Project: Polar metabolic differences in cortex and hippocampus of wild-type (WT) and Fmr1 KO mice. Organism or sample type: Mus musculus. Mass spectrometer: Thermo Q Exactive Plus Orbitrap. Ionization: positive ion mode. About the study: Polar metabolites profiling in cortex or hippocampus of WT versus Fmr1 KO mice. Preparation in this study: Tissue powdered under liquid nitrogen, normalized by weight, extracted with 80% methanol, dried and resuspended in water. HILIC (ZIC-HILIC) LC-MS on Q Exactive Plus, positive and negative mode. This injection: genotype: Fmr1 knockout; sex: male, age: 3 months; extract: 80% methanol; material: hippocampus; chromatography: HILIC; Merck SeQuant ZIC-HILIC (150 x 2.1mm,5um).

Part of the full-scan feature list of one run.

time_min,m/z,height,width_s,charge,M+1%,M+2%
8.48,84.045,5.1e7,14,-,-,-
8.48,108.012,4.8e6,7,-,-,-
8.48,897.162,1.2e6,10,-,-,-
8.50,147.076,2.3e8,15,1,5,1
8.50,130.050,2.2e8,17,1,6,1
8.50,133.080,3.7e7,7,-,-,-
8.50,146.092,2.1e7,11,-,-,-
8.50,87.044,7.1e6,4,-,-,-
8.50,522.120,6.0e6,13,1,19,15
8.50,101.071,5.6e6,15,-,-,-
8.50,261.144,4.4e6,14,1,11,-
8.50,118.086,2.3e6,6,-,-,-
8.50,272.091,2.0e6,13,-,-,-
8.50,772.149,1.7e6,13,1,31,38
8.50,397.105,1.4e6,13,-,-,-
8.53,104.071,4.1e7,6,-,-,-
8.53,156.077,3.2e6,11,-,-,-
8.53,647.134,2.8e6,11,1,20,-
8.53,148.073,2.1e6,14,-,-,-
8.53,126.017,1.9e6,13,-,-,-
8.55,86.060,2.2e7,6,-,-,-
8.55,133.061,2.0e6,15,-,-,-
8.55,190.071,1.4e6,18,-,-,-
8.55,130.046,1.2e6,11,-,-,-
8.57,126.022,3.0e8,18,1,0,5
8.57,87.044,2.9e7,6,-,-,-
8.57,251.036,2.5e7,15,-,-,-
8.57,501.065,1.1e7,14,1,11,19
8.57,108.012,6.3e6,13,-,-,-
8.57,626.080,6.1e6,11,1,14,23
8.57,376.051,4.2e6,14,1,8,14
8.57,127.021,2.4e6,17,-,-,-
8.57,253.032,2.1e6,13,-,-,-
8.57,876.109,1.4e6,11,1,32,38
8.57,147.096,1.3e6,11,-,-,-
8.60,127.025,6.4e6,18,-,-,-
8.60,751.095,2.7e6,11,1,21,31
8.60,102.055,2.5e6,14,-,-,-
8.60,127.019,1.2e6,15,-,-,-
8.64,86.060,5.4e7,10,-,-,-
8.64,105.074,7.0e6,7,-,-,-
8.64,118.086,2.3e6,7,-,-,-
8.64,604.129,2.1e6,13,1,22,15
8.64,126.026,1.6e6,17,-,-,-
8.64,229.085,1.5e6,14,-,-,-
8.67,479.114,2.5e6,11,1,14,-
8.69,134.045,7.3e6,7,-,-,-
8.69,523.104,2.6e6,13,1,19,15
8.69,683.134,2.3e6,18,1,37,26
8.69,184.063,2.0e6,31,-,-,-
8.71,227.114,7.0e6,18,1,10,-
8.71,156.077,4.0e6,11,-,-,-
8.76,86.060,7.4e7,17,1,4,-
8.76,88.040,3.6e6,10,-,-,-
8.76,233.059,1.4e6,24,-,-,-
8.76,80.050,1.3e6,25,-,-,-
8.79,104.071,2.1e8,18,1,5,-
8.79,308.091,1.3e8,23,1,10,4
8.79,87.044,8.6e7,20,1,4,-
8.79,399.144,1.4e7,15,1,16,5
8.79,179.048,3.7e6,23,1,6,-
8.86,148.053,1.2e6,17,-,-,-
8.88,184.084,1.6e6,21,-,-,-
8.90,216.063,8.9e6,18,1,6,-
8.90,184.082,4.1e6,23,-,-,-
8.90,198.053,1.6e6,20,-,-,-
8.93,367.139,1.6e7,11,1,12,2
8.93,110.071,4.5e6,13,-,-,-
8.93,125.000,3.9e6,21,-,-,-
8.93,185.070,2.5e6,20,-,-,-
8.95,184.073,6.5e8,21,1,5,1
8.95,106.050,4.5e6,15,-,-,-
8.95,262.050,3.5e6,31,-,-,-
8.95,86.097,3.0e6,13,1,7,-
8.95,148.055,2.1e6,15,-,-,-
9.00,148.060,3.0e8,21,1,0,-
9.00,84.045,6.9e7,18,1,5,-
9.00,176.055,2.9e7,21,1,5,1
9.00,102.055,2.4e7,21,1,5,-
9.00,158.045,1.5e7,18,1,6,-
9.00,560.078,1.0e7,21,1,18,5
9.00,184.065,5.3e6,18,-,-,-
9.00,184.080,3.1e6,20,-,-,-
9.00,130.045,1.1e6,13,-,-,-
9.02,149.064,1.7e7,21,1,2,-
9.02,131.053,6.3e6,21,1,3,-
9.02,106.050,4.5e6,11,-,-,-
9.02,85.029,1.2e6,17,-,-,-
9.04,148.066,2.1e6,20,-,-,-
9.04,131.034,1.4e6,20,-,-,-
9.07,150.065,2.7e6,20,-,-,-
9.11,428.036,2.4e7,20,1,12,4
9.11,241.129,2.3e7,14,1,10,-
9.11,110.072,1.3e7,17,1,6,-
9.11,159.076,1.1e7,14,1,7,-
9.11,176.103,9.9e6,14,1,6,-
9.11,118.061,9.8e6,14,1,3,-
9.14,156.077,4.4e7,16,1,7,-
9.14,88.040,1.1e7,20,-,-,-
9.14,162.076,7.1e6,16,-,-,-
